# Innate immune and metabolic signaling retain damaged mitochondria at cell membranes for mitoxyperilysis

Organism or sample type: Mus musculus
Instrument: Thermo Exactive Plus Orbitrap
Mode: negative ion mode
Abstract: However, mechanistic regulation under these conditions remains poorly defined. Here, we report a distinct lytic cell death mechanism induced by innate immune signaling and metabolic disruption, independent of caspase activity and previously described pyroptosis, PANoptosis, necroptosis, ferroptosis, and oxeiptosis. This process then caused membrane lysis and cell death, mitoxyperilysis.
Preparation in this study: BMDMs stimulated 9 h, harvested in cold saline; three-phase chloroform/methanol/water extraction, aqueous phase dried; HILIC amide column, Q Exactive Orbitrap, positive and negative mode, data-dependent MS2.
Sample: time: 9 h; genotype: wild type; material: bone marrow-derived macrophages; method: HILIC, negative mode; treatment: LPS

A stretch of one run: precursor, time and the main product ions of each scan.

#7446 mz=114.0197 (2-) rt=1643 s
++++ [50-100%]: 96.009 | +++ [15-50%]: 72.993; 114.020 | ++ [4-15%]: 52.019; 72.009 | + [0-4%]: 51.924; 85.584; 105.299; 121.217; 125.778

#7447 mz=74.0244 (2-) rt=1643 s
++++ [50-100%]: 57.993; 74.024 | +++ [15-50%]: 58.005 | + [0-4%]: 61.017; 89.409

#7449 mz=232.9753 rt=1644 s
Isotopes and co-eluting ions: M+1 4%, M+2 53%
++++ [50-100%]: 59.013 | ++ [4-15%]: 188.986 | + [0-4%]: 172.994

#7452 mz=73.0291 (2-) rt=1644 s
++++ [50-100%]: 73.029 | + [0-4%]: 54.212; 54.713; 59.516; 78.005; 79.202; 84.911; 85.346; 86.608; 87.515

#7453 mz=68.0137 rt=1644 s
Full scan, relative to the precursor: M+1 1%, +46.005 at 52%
++++ [50-100%]: 50.003; 68.014 | + [0-4%]: 65.998

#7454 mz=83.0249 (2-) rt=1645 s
++++ [50-100%]: 83.025 | ++ [4-15%]: 59.554; 65.014; 66.697; 76.833; 77.639; 78.971; 91.633; 96.614; 100.299

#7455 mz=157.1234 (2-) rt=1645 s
++++ [50-100%]: 157.124 | +++ [15-50%]: 59.013; 114.989 | ++ [4-15%]: 75.008; 97.066; 113.097; 139.077 | + [0-4%]: 99.009; 113.061; 117.005

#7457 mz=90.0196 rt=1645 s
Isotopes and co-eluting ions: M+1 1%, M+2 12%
++++ [50-100%]: 90.019 | +++ [15-50%]: 61.885; 63.049; 88.008

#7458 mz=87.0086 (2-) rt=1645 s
++++ [50-100%]: 87.009 | ++ [4-15%]: 56.056; 71.821; 79.140; 79.369; 104.281

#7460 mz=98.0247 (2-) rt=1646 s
++++ [50-100%]: 98.025 | + [0-4%]: 63.784; 69.185; 71.214; 77.045; 77.540; 93.328; 99.625; 115.610; 116.272

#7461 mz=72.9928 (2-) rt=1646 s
++++ [50-100%]: 72.993 | + [0-4%]: 51.774; 53.399; 54.906; 55.444; 59.072; 61.551; 77.163; 80.317

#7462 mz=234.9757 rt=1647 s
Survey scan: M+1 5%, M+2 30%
++++ [50-100%]: 59.013 | ++ [4-15%]: 131.973; 175.963
